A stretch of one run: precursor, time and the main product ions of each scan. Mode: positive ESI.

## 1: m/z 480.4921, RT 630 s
         M/Z    rel. int.
-------------------------
    256.2582          100
    343.1283           73
    194.1182           63
    284.3083           63
    343.2094           61
    394.2384           59
    228.2311           55
    129.9864           53
    256.2932           53
    438.4534           49
    135.1395           47
    230.9299           47
    478.2523           47
    391.3000           45
    158.9638           44
    478.4447           44
    312.3360           41
    325.3237           41
    361.1614           41
    306.2112           40
    309.0945           35
    332.6949           34
    350.9472           34
    298.2949           32
    340.1744           32
     98.9837           31
    230.0627           30
    344.1281           29

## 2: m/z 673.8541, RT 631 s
         M/Z    rel. int.
-------------------------
    200.9497          100
    226.9493           73
    265.9624           28
    404.9089           26
    276.2719           23
    336.9246           23
    158.9630           22
    362.9330           22
    201.1883           21
    401.9318           21
    129.9891           21
    378.9128           20
    515.9485           20
    358.9598           19
    227.9516           19
    337.9302           19
    266.9866           17
    288.1196           17
    447.9304           17
    437.1833           17
    294.9223           16
    430.9183           16
    433.3675           16
    434.8727           15
    502.9044           15
    472.8904           15
    498.9045           15
    494.5936           15

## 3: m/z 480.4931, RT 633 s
         M/Z    rel. int.
-------------------------
    256.2663          100
    209.2072           50
    228.2310           50
    283.1181           43
    158.9574           42
    312.0897           41
    141.9865           40
    181.1171           40
    249.1525           40
    360.9697           37
    376.2861           37
    375.2175           37
    431.1577           36
    361.1688           35
    298.0508           34
    441.3040           34
    295.1409           33
    341.3499           31
    440.3972           31
    322.8228           30
    247.2399           29
    250.9967           27
    423.2068           23
    312.3288           20
    245.8182           18

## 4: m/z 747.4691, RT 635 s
         M/Z    rel. int.
-------------------------
    336.9255          100
    226.9518           65
    200.9545           50
    404.9199           30
    362.9147           28
    745.5264           24
    269.0984           24
    270.9686           20
    430.9165           20
    508.9395           20
    334.1674           20
    268.1297           19
    270.1180           18
    267.1595           18
    181.0881           18
    238.1813           18
    405.3291           18
    252.0990           17
    377.1755           17
    381.1204           17
    382.3065           17
    447.8902           17
    545.3378           17
    251.0853           16
    676.4800           16
    184.0730           16
    388.8520           16
    515.8817           16

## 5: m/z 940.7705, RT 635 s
         M/Z    rel. int.
-------------------------
    226.9505          100
    294.9409           31
    430.9107           24
    627.4114           23
    295.1177           21
    906.8348           21
    494.5618           20
    495.5594           20
    735.8364           20
    487.4280           19
    634.9363           19
    595.4128           18
    459.3504           17
    566.8943           17
    673.8634           16
    362.9250           15
    389.1268           15
    802.8004           15
    345.0782           15
    624.8518           15
    801.8477           15
    838.8387           14
    378.9284           14
    702.8621           14
    447.9102           13
    583.8967           13
    634.8711           13
    469.9248           12

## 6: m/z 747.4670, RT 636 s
         M/Z    rel. int.
-------------------------
    200.9502          100
    745.5262           54
    362.9277           48
    745.5652           46
    268.9421           43
    336.9249           37
    709.3950           33
    514.8885           31
    226.9557           30
    404.9143           29
    337.9476           28
    455.3079           28
    396.3211           27
    269.0984           26
    304.9668           26
    520.8668           26
    216.9146           26
    515.8826           26
    395.8973           25
    468.3177           24
    474.9347           24
    495.3210           24
    201.9547           23
    571.8561           23
    251.0887           23
    243.9443           22
    270.9727           22
    542.9385           22

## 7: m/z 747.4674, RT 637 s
         M/Z    rel. int.
-------------------------
    200.9501          100
    404.9163           96
    336.9233           88
    744.5385           82
    158.9662           69
    270.9785           67
    270.1012           49
    379.9209           47
    294.9394           41
    592.8020           41
    709.3706           41
    642.3989           38
    184.0835           36
    302.8702           35
    687.4396           35
    405.9136           34
    447.8968           34
    179.8205           33
    269.1045           31
    745.4215           30
    650.8666           29
    425.9464           29
    268.1423           28
    544.8675           28
    661.9606           27
    271.1128           27
    362.9261           27
    474.9348           27

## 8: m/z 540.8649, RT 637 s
         M/Z    rel. int.
-------------------------
    200.9506          100
    129.9852           25
    502.4849           17
    226.9482           15
    379.0827           14
    333.2288           13
    201.9654           13
    331.1794           13
    158.9625           12
    200.9146           12
    363.9164           12
    132.9667           12
    379.9007           12
    242.9240           11
    270.9752           11
    446.9075           10
    425.2115           10
    291.8918           10
    412.2250           10
    197.9719            9
    268.9392            9
    276.9539            9
    265.9579            9
    506.2349            9
    284.2983            8
    356.1375            8
    202.9637            8
    538.6003            8

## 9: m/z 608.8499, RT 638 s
         M/Z    rel. int.
-------------------------
    200.9507          100
    226.9471           47
    336.9282           38
    265.9620           24
    135.0048           18
    268.9476           16
    362.9295           16
    129.9856           15
    431.9190           15
    375.9370           15
    407.8849           14
    422.3316           14
    270.9786           13
    158.9630           13
    266.9673           13
    267.9646           13
    379.9514           13
    475.1676           13
    242.9288           12
    373.1699           11
    107.9681           11
    243.9374           11
    160.9624           11
    402.1615           11
    405.3406           11
    159.9666           10
    473.4382           10
    249.1842           10

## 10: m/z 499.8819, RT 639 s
         M/Z    rel. int.
-------------------------
    158.9627          100
    226.9511           92
    497.5753           25
    298.9165           13
    176.9791           11
    129.9865            9
    227.9533            9
    159.9664            9
    497.5360            8
    231.1297            7
    226.9942            7
    294.9362            7
    253.1425            6
    320.8702            6
    221.0843            6
    496.5727            6
    498.2606            6
    282.0546            6
    196.1673            5
    184.8918            5
    230.9210            5
    443.2634            5
    437.2710            4
    159.1941            4
    433.7118            3
    323.8969            3
    160.1832            2
    158.8585            2

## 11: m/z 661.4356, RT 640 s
         M/Z    rel. int.
-------------------------
    226.9527          100
    225.0708           48
    659.5018           35
    158.9629           34
    657.4590           34
    304.9701           32
    228.2348           31
    262.1801           31
    601.4894           31
    590.5284           30
    208.9461           29
    212.9697           29
    457.8421           29
    325.0196           29
    266.0971           28
    362.9291           27
    474.8824           27
    106.9512           26
    456.8250           26
    200.9518           26
    235.1322           26
    593.5113           26
    603.5363           26
    377.2068           25
    549.3263           25
    459.3850           24
    107.9683           24
    197.9725           23

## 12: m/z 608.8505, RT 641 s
         M/Z    rel. int.
-------------------------
    200.9508          100
    336.9260           40
    158.9634           23
    226.9499           23
    265.9564           20
    294.9449           19
    203.0584           15
    319.1894           14
    243.9398           14
    362.9258           14
    266.9669           13
    337.9269           13
    270.9782           12
    276.9536           12
    324.2583           12
    159.9664           12
    298.9241           12
    197.9718           11
    106.9612           10
    227.9484           10
    340.3321           10
    472.8835           10
    129.9817            9
    132.9620            9
    201.9539            9
    235.1222            9
    178.8263            9
    387.3102            9

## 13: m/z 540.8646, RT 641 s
         M/Z    rel. int.
-------------------------
    200.9501          100
    226.9494           37
    129.9877           35
    158.9631           18
    265.9565           14
    286.0928           14
    107.9679           14
    409.2400           13
    264.0839           12
    159.9689           12
    201.0442           11
    522.1326           11
    339.1509            9
    502.3151            9
    503.5157            9
    134.9993            9
    130.9889            8
    201.9466            8
    261.1072            8
    252.9649            8
    154.9297            8
    502.4940            7
    159.0390            7
    314.0652            7
    472.3816            6

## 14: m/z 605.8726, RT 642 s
         M/Z    rel. int.
-------------------------
    200.9504          100
    226.9490           42
    265.9612           36
    158.9620           28
    200.9836           15
    129.9861           15
    132.9780           13
    466.8569           13
    603.3630           13
    407.9125           13
    603.4754           13
    543.4975           12
    310.2676           11
    494.5441           11
    393.2943           11
    603.4119           11
    235.1283           11
    362.9334           11
    557.4744           11
    294.9392           10
    404.9075           10
    352.8996           10
    449.3760           10
    333.9483            9
    423.1617            9
    318.8659            9
    336.9166            9
    489.3355            9

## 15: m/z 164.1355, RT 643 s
         M/Z    rel. int.
-------------------------
    135.1033          100
    134.0950           59
    149.1169           23
    136.1064           19
    148.1068           16
    120.0794           15
    132.0753           11
    150.1198           11
    108.0734            7
    121.0870            7
    117.0688            7
    147.0873            7
    107.0744            6
    111.0669            6
    118.0601            6
    134.0242            6
    122.0914            4
    139.1597            3
    134.8781            2
    151.1237            2
    136.9429            2
    153.0774            2

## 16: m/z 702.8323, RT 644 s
         M/Z    rel. int.
-------------------------
    226.9499          100
    362.9265           31
    158.9652           21
    430.9093            9
    294.9366            8
    227.9521            7
    685.4880            4
    566.8856            4
    490.8742            3
    567.8643            3
     90.9754            3
    291.8888            3
    336.9269            3
    363.9272            3
    107.9620            3
    295.9490            3
    367.2808            3
    503.9054            3
    699.4101            3
    345.1816            3
    349.2646            3
    427.1554            3
    635.4527            3
    318.0462            3
    351.1678            3
    430.8282            3
    432.8919            3
    299.0349            3

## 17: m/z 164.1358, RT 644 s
         M/Z    rel. int.
-------------------------
    135.1041          100
    134.0948           72
    120.0807           28
    136.1077           16
    149.1191           14
    122.0976           13
    148.1145           12
    121.0883           11
    106.0688            7
    150.1153            6
    108.0737            6
    114.9812            5
     92.0491            5
    146.0949            5
    119.0716            5
    147.0997            4
    146.0107            4
     60.0915            2

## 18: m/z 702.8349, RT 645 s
         M/Z    rel. int.
-------------------------
    226.9501          100
    362.9254           21
    158.9623           21
    294.9369           14
    430.9116           11
    498.9038            6
    227.9532            5
    263.1314            4
    363.9243            4
    125.0228            4
     90.9754            4
    197.1219            4
    221.1023            4
    364.9268            3
    209.0782            3
    295.9422            3
    336.1823            3
    398.0220            3
    477.3571            3
    129.9890            3
    242.9223            3
    355.9541            3
    399.2538            3
    305.1679            3
    362.9723            3
    301.2071            3
    395.9164            3
    631.8359            3

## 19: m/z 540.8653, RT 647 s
         M/Z    rel. int.
-------------------------
    200.9527          100
    158.9635           58
    265.9598           29
    226.9527           29
    202.9830           18
    137.0556           16
    268.9362           16
    366.8932           16
    280.2605           16
    129.9847           16
    270.9503           15
    149.0473           15
    197.9673           15
    336.9206           15
    540.8732           15
    277.2137           14
    178.9072           14
    243.9431           14
    299.0601           14
    275.1301           13
    398.8774           13
    201.9551           13
    314.2116           13
    393.1704           13
    135.0014           13
    270.9750           13
    183.0894           13
    246.0911           13

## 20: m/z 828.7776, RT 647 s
         M/Z    rel. int.
-------------------------
    226.9514          100
    362.9254           39
    420.8832           37
    265.9581           32
    401.9338           28
    540.8870           25
    495.5877           22
    352.8964           21
    826.5828           20
    158.9596           20
    348.1844           20
    411.1409           20
    514.8895           19
    605.9211           19
    447.8864           19
    243.9354           19
    434.8892           19
    486.9244           17
    132.9857           17
    353.8894           17
    488.8669           17
    353.0999           16
    404.9071           16
    494.5559           15
    825.7571           15
    281.9322           15
    421.9149           15
    651.8898           15

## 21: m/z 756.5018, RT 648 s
         M/Z    rel. int.
-------------------------
    226.9531          100
    362.9305           79
    744.8550           74
    430.9253           64
    469.9266           58
    150.1306           52
    418.9554           47
    753.6094           36
    478.9910           36
    170.7894           34
    608.9084           34
    158.9647           34
    286.9267           34
    483.1509           32
    502.8671           32
    540.8828           32
    336.9236           31
    635.8869           31
    702.8517           31
    420.8872           30
    198.9515           29
    270.9800           29
    566.8871           29
    608.8696           29
    401.9241           27
    265.9742           27
    494.5590           27
    600.9056           27

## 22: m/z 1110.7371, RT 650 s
         M/Z    rel. int.
-------------------------
    226.9624          100
    702.8968           58
    838.8763           45
    566.9177           35
    634.9106           30
    430.9400           25
    158.9754           22
    770.8881           21
    778.1371           20
    419.0540           19
    770.9946           19
    325.0416           18
    524.8462           18
    898.9588           16
    481.2932           14
    228.9699           14
    709.1055           13
    446.9046           13
    294.9433           13
    802.8579           13
    906.8644           13
    702.9764           12
    906.8746           12
    974.8563           12
    449.3398           12
    566.9869           12
    726.4772           12
    839.9138           12

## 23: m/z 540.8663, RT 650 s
         M/Z    rel. int.
-------------------------
    200.9636          100
    226.9626           29
    158.9746           20
    369.2155           17
    129.9906           16
    269.0683           16
    365.1768           16
    476.5327           16
    197.9921           15
    298.9214           14
    268.8104           14
    503.2111           14
    539.3484           14
    203.0082           13
    277.1492           13
    473.1240           13
    185.1707           13
    247.0420           13
    323.0783           13
    408.1783           13
    216.9356           13
    404.3313           13
    228.9729           12
    252.8851           12
    265.9749           12
    243.9425           11
    378.9386           11
    201.9660           10

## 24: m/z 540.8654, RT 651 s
         M/Z    rel. int.
-------------------------
    200.9853          100
    336.9850           59
    266.0089           40
    226.9910           27
    130.0082           21
    265.1450           16
    294.9820           15
    336.0628           15
    463.2055           14
    175.9827           14
    404.9904           14
    330.8944           14
    159.0055           13
    523.4720           13
    475.0300           13
    418.1179           13
    538.4456           13
    201.9935           12
    267.0001           12
    268.9798           12
    337.9994           12
    519.3726           12
    359.9256           11
    378.9911           11
    415.9921           11
    430.9850           11
    215.0343           11
    538.3902           11

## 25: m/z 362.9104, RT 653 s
         M/Z    rel. int.
-------------------------
    158.9823          100
    230.0856           40
     90.9922           21
    232.0843           20
    242.0838           19
    148.1224           19
    119.0482           18
    240.0791           18
    159.9850           17
    289.1638           17
    346.2422           17
    307.1562           16
    277.2143           15
    333.2599           14
    226.9751           11
    231.0879           11
    241.1045           11
    361.2106           10
    227.9778            9
    339.3625            6
    247.9513            5

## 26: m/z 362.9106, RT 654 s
         M/Z    rel. int.
-------------------------
    158.9637          100
    226.9519           41
     90.9758           36
    230.0630           34
    232.0532           28
    159.9650           24
    242.0526           22
    262.2197           22
    149.1180           16
    280.1309           16
    227.9560           16
    240.0490           15
    361.1713           15
    345.2203           14
    159.2083            9
    231.0615            9

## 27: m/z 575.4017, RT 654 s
         M/Z    rel. int.
-------------------------
    226.9517          100
    464.3114           75
    158.9607           51
    205.1182           43
    463.3008           43
    243.9357           40
    200.9541           37
    372.2153           31
    459.3866           31
    140.9554           31
    463.1736           29
    514.8991           29
    515.4728           29
    449.9447           26
    244.9283           26
    319.2663           25
    402.2875           25
    405.3470           25
    351.1844           24
    572.5147           24
    148.9358           23
    300.9184           23
    465.3134           23
    265.9617           23
    536.2184           23
    560.4456           22
    502.3997           21
    570.8445           21

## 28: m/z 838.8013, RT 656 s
         M/Z    rel. int.
-------------------------
    430.9147          100
    226.9517           92
    362.9269           77
    294.9376           28
    498.9121           19
    566.8865           16
    499.9029           13
    634.8801           10
    227.9530           10
    301.2110            9
    703.8535            8
    479.3384            8
    334.9251            8
    665.6957            8
    703.9453            8
    296.9844            8
    431.2091            7
    576.4362            7
    812.8362            7
    158.9698            7
    431.9165            7
    159.9646            7
    511.9079            7
    295.9415            7
    420.3556            7
    503.0892            6
    634.9273            6
    522.8354            6

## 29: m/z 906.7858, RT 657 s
         M/Z    rel. int.
-------------------------
    634.8737          100
    226.9499           82
    770.8652           67
    702.8702           67
    566.8851           53
    498.9082           41
    430.9135           33
    362.9278           25
    227.9534           20
    431.9231           20
    266.9743           16
    500.8994           16
    294.9422           16
    447.9021           13
    237.0525           13
    489.3812           13
    839.3470           13
    481.1698           13
    639.8557           13
    499.9081           12
    592.9102           12
    216.9203           11
    566.9784           11
    462.8765           11
    528.4106           11
    702.9998           11
    432.9227           11
    429.2274           11

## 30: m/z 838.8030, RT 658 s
         M/Z    rel. int.
-------------------------
    430.9100          100
    226.9487           78
    362.9220           78
    498.8929           26
    363.9275           14
    294.9378           13
    431.9126           11
    566.8859           10
    634.8503            9
    257.9162            8
    363.2846            8
    336.9186            7
    173.0814            7
    379.7863            7
    158.9618            7
    174.9375            7
    336.9540            7
    703.9023            7
    228.9612            7
    420.9031            7
    383.1759            6
    427.1444            6
    434.8997            6
    217.1327            6
    217.9458            6
    562.9438            6
    499.9000            5
    198.9494            5

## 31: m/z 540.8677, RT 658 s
         M/Z    rel. int.
-------------------------
    200.9507          100
    226.9505           63
    129.9881           55
    158.9590           29
    369.2147           21
    135.0047           18
    311.1468           18
    265.9619           17
    271.9805           17
    283.2743           16
    270.9836           14
    298.8988           14
    228.9461           12
    268.9382           12
    498.2800           11
    320.8542           10
    538.6068           10
    160.0942            8
    201.2353            7

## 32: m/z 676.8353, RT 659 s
         M/Z    rel. int.
-------------------------
    404.9107          100
    472.9013           52
    158.9630           47
    362.9256           45
    336.9250           43
    226.9471           39
    431.9207           26
    265.9582           24
    475.9461           23
    447.8987           22
    401.9322           20
    402.9339           19
    498.8963           19
    540.8862           18
    474.9372           18
    294.9458           17
    361.9468           17
    377.2928           16
    430.9074           16
    566.8936           15
    617.9567           15
    407.0230           15
    507.1104           15
    200.9503           14
    337.9338           14
    541.8856           14
    294.9721           14
    345.2312           14

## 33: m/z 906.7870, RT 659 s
         M/Z    rel. int.
-------------------------
    430.9117          100
    226.9497           82
    362.9213           57
    498.8970           53
    294.9393           43
    566.8871           37
    634.8758           17
    158.9636           14
    392.3179           14
    635.8705           11
    770.8409           11
    499.9077           11
    363.9231           10
    242.9235            9
    315.2284            9
    434.9116            8
    395.1019            8
    432.9182            8
    840.8336            8
    254.9647            8
    514.8610            8
    227.9531            7
    297.9151            7
    501.0063            7
    502.4640            7
    375.9250            7
    497.2670            7
    667.5339            7

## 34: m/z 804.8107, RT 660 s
         M/Z    rel. int.
-------------------------
    226.9498          100
    362.9219           39
    498.8948           36
    430.9060           24
    702.8628           24
    216.9213           20
    570.5853           20
    217.1118           19
    551.7377           18
    770.8428           17
    530.8746           17
    772.8376           17
    566.8852           16
    431.9178           15
    463.8876           15
    295.9432           15
    150.1263           14
    227.9501           14
    158.9603           14
    437.1848           13
    464.9341           13
    770.9412           13
    334.9400           12
    599.8353           12
    265.9518           12
    270.9800           12
    568.8799           12
    602.9002           12

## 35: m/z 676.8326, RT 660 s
         M/Z    rel. int.
-------------------------
    336.9230          100
    226.9499           71
    404.9156           62
    265.9562           53
    472.8958           52
    200.9493           45
    401.9307           38
    430.9130           35
    362.9251           27
    402.9014           19
    129.9834           19
    172.1129           19
    294.9341           19
    434.2560           18
    242.9142           17
    538.8185           17
    674.5865           17
    266.9719           17
    270.9702           17
    584.8927           17
    607.4631           17
    402.9461           16
    118.9794           16
    566.8874           16
    405.9351           15
    268.9384           15
    378.9021           15
    473.9015           15

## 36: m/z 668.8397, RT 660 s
         M/Z    rel. int.
-------------------------
    226.9492          100
    430.9078           36
    158.9595           31
    566.8818           20
    362.9233           17
    303.1835           13
    400.9782           12
    242.9173           12
    408.2520           12
    390.9670           12
    397.8917           12
    498.8907           12
    580.0320           12
    634.8683           11
    265.9583           11
    430.9499           11
    496.8055           11
    552.1818           11
    200.9754           10
    464.8612           10
    480.9211           10
    495.5642           10
    627.4363           10
    412.8489           10
    461.7854           10
    294.9367           10
    431.9077           10
    432.9051           10

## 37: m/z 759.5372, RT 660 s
         M/Z    rel. int.
-------------------------
    352.8905          100
    226.9469           76
    265.9557           57
    336.9264           52
    430.9083           38
    420.8738           36
    420.8840           35
    541.8903           31
    469.9154           30
    601.8647           28
    437.1765           27
    540.8850           27
    216.9302           26
    331.2099           26
    664.3087           26
    227.9561           25
    287.9658           25
    200.9485           24
    409.1774           24
    407.0706           24
    494.5601           24
    310.9077           23
    469.3258           23
    494.5485           23
    150.1312           23
    566.8759           23
    434.8784           22
    488.8737           22

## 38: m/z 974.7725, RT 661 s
         M/Z    rel. int.
-------------------------
    430.8347          100
    498.8117           68
    226.9097           62
    566.7943           62
    634.7635           47
    362.8585           33
    294.8886           22
    499.8254           21
    702.7332           20
    158.9369           18
    770.7075           17
    770.7488           16
    431.8420           15
    304.1451           14
    364.8747           13
    551.1356           13
    760.4653           12
    566.8592           12
    635.7859           12
    838.7208           12
    316.0628           11
    567.7958           11
    573.7928           11
    573.7214           11
    703.7831           11
    411.7896           10
    303.0009           10
    568.7986           10

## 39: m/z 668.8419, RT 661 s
         M/Z    rel. int.
-------------------------
    226.9105          100
    430.8363           51
    498.8156           43
    362.8675           16
    566.7836           15
    457.2545           11
    158.9379           10
    228.9134            9
    404.8332            9
    635.6771            9
    294.8821            9
    667.3168            8
    243.8950            8
    230.8867            8
    535.3690            8
    634.7531            8
    431.8354            8
    326.8481            8
    363.8652            7
    366.8921            7
    394.7996            7
    311.2345            7
    437.3027            7
    556.9156            7
    476.1043            7
    568.7797            7
    418.8624            7
    583.7747            7

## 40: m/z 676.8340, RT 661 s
         M/Z    rel. int.
-------------------------
    336.8639          100
    404.8425           49
    265.9125           43
    200.9182           31
    472.8194           27
    226.9162           22
    158.9311           22
    139.0042           22
    362.8660           22
    348.2185           21
    469.8340           21
    544.8004           20
    405.8607           19
    474.0917           19
    386.7733           19
    218.8764           18
    270.9312           18
    493.8169           18
    537.6616           17
    540.7822           17
    445.7912           17
    228.9134           17
    498.8268           16
    634.7643           16
    406.8577           16
    651.7512           16
    675.3055           16
    305.1420           15

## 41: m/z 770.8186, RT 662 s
         M/Z    rel. int.
-------------------------
    430.8365          100
    498.8114           63
    362.8630           39
    226.9096           35
    566.7830           29
    158.9373           12
    363.8594           10
    294.8832           10
    635.7755            8
    336.8740            8
    567.7965            8
    500.8079            7
    500.8404            7
    249.1148            6
    704.7739            6
    499.8103            6
    634.7615            6
    407.3142            6
    572.7477            6
    432.8526            6
    508.8259            6
    401.8545            5
    694.7091            5
    155.1130            5
    558.7375            5
    364.8622            5
    469.8535            5
    430.3134            5

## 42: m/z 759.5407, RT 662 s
         M/Z    rel. int.
-------------------------
    226.9077          100
    158.9381           40
    265.9117           35
    336.8557           35
    430.8308           35
    352.8360           34
    404.8400           32
    608.7136           29
    283.0748           28
    129.9733           27
    401.2484           27
    159.9421           25
    495.4972           23
    540.7858           23
    401.8625           22
    422.8083           22
    294.8940           22
    443.1468           22
    276.8948           22
    338.9115           22
    594.9664           22
    216.8808           21
    638.7193           21
    148.9376           20
    353.8286           20
    419.8758           20
    622.8065           20
    354.8233           19

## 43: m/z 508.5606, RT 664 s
         M/Z    rel. int.
-------------------------
    344.0828          100
    243.9241           96
    174.9562           94
    506.5513           89
    240.2671           86
    478.2858           82
    506.5827           75
    238.8901           71
    357.1888           71
    401.1788           70
    226.9412           68
    174.9352           66
    200.9619           66
    158.9658           64
    180.0629           63
    107.9656           59
    384.8731           59
    306.0884           55
    226.9634           53
    403.2623           52
    144.9276           51
    362.8530           51
    304.2632           38
    228.0380           36
    423.0215           32

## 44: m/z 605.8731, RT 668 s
         M/Z    rel. int.
-------------------------
    200.9504          100
    226.9491           49
    265.9624           45
    129.9861           23
    268.9503           19
    221.1931           17
    193.0848           16
    469.2844           15
    362.9126           14
    502.9656           14
    336.9262           14
    401.9407           14
    109.1018           14
    604.2665           14
    277.2100           13
    378.9073           13
    158.9657           12
    310.9194           12
    445.3552           12
    488.8372           12
    489.4094           12
    523.2145           11
    197.9683           11
    603.3964           11
    242.9182           11
    378.9344           11
    379.9152           11
    498.9033           11

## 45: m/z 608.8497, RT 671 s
         M/Z    rel. int.
-------------------------
    200.9518          100
    226.9497           75
    336.9288           64
    265.9603           31
    337.9326           30
    404.9164           30
    270.9734           24
    573.4604           20
    243.9440           19
    430.9126           18
    447.8978           17
    469.9176           17
    475.2725           17
    158.9692           16
    472.8925           16
    515.8594           15
    294.9333           15
    475.1076           15
    325.0087           14
    606.4142           14
    227.9611           14
    401.9442           14
    134.9987           14
    469.9536           14
    402.9368           13
    232.8974           13
    241.0402           13
    472.9285           13

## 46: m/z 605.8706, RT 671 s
         M/Z    rel. int.
-------------------------
    200.9534          100
    265.9645           70
    226.9511           40
    129.9840           33
    336.9236           29
    197.9754           24
    362.9269           22
    603.4083           20
    331.1982           15
    337.9362           15
    269.9383           15
    198.9565           15
    352.8857           14
    493.5105           14
    132.9876           14
    130.9876           13
    113.9890           13
    227.9581           13
    604.3135           13
    419.2664           12
    158.9626           12
    310.9244           12
    138.1712           12
    294.9367           12
    420.8939           12
    560.3444           12
    545.5007           11
    267.0620           11

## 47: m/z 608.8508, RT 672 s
         M/Z    rel. int.
-------------------------
    200.9502          100
    158.9625           33
    226.9482           32
    336.9231           24
    197.9726           22
    310.9250           20
    242.9240           19
    541.3265           19
    201.9532           17
    375.9182           17
    232.0554           16
    590.6018           15
    338.0000           15
    243.9363           14
    175.9446           13
    265.9637           13
    575.3552           13
    268.9420           13
    295.9474           13
    337.9195           13
    175.0350           12
    270.9670           12
    447.8969           12
    125.1066           11
    313.2182           11
    378.8983           10
    451.1651           10
    404.9022           10

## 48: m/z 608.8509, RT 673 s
         M/Z    rel. int.
-------------------------
    200.9524          100
    336.9258           25
    242.9351           21
    265.9602           17
    268.9454           13
    158.9624           11
    473.9116           11
    181.0830           11
    205.1119           11
    271.9794           11
    404.9331           10
    520.6169           10
    197.9754           10
    447.9066           10
    573.3418           10
    606.6402           10
    375.9284            9
    430.8784            9
    129.9937            9
    243.9349            9
    132.9854            9
    107.9663            8
    226.9552            8
    451.1345            8
    394.2951            8
     90.9755            8
    266.9685            8
    443.8932            7

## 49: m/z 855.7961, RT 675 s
         M/Z    rel. int.
-------------------------
    226.9535          100
    158.9636           53
    294.9381           41
    362.9280           38
    446.8956           22
    447.9086           22
    430.9174           21
    472.9163           19
    325.0734           19
    582.8726           19
    517.9105           17
    446.9348           16
    608.9183           16
    443.9329           15
    676.8972           15
    379.1771           14
    469.9329           14
    249.1530           14
    336.9384           14
    540.8825           13
    540.9335           13
    779.6013           13
    741.8770           13
    498.9046           13
    228.9583           13
    261.9156           13
    310.9315           13
    809.8835           13

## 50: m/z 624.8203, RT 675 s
         M/Z    rel. int.
-------------------------
    226.9517          100
    218.9226           46
    230.9321           37
    336.9352           34
    200.9559           32
    216.9270           28
    158.9676           25
    337.9413           18
    355.1853           18
    487.3899           17
    199.1553           17
    294.9401           16
    352.9045           16
    578.4726           16
    592.8490           16
    344.8569           15
    558.2847           15
    217.9264           14
    227.9538           14
    613.8738           14
    268.9319           14
    434.8997           14
    566.8711           14
    285.0342           14
    420.8865           13
    559.4703           13
    265.9659           13
    464.4073           13

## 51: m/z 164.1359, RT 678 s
         M/Z    rel. int.
-------------------------
    135.1047          100
    134.0964           84
    149.1201           57
    120.0807           29
    148.1107           22
    136.1059           22
    137.1130           15
    108.0719            8
    124.1146            8
    119.0501            8
    121.0891            8
    133.0750            7
    147.0877            7
     94.0651            7
    118.0663            7
    122.0935            6
    142.1864            6
    149.0885            6
    106.0675            5
     91.0534            5
    122.0788            3

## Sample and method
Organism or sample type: Acropora yongei
Acquired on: maXis
Method: C18 UPLC, positive ESI, maXis Q-TOF
Material: coral tissue extract
Extract: 70% methanol
Dataset: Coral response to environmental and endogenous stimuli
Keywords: coral, bleaching, growth, ontogeny
MassIVE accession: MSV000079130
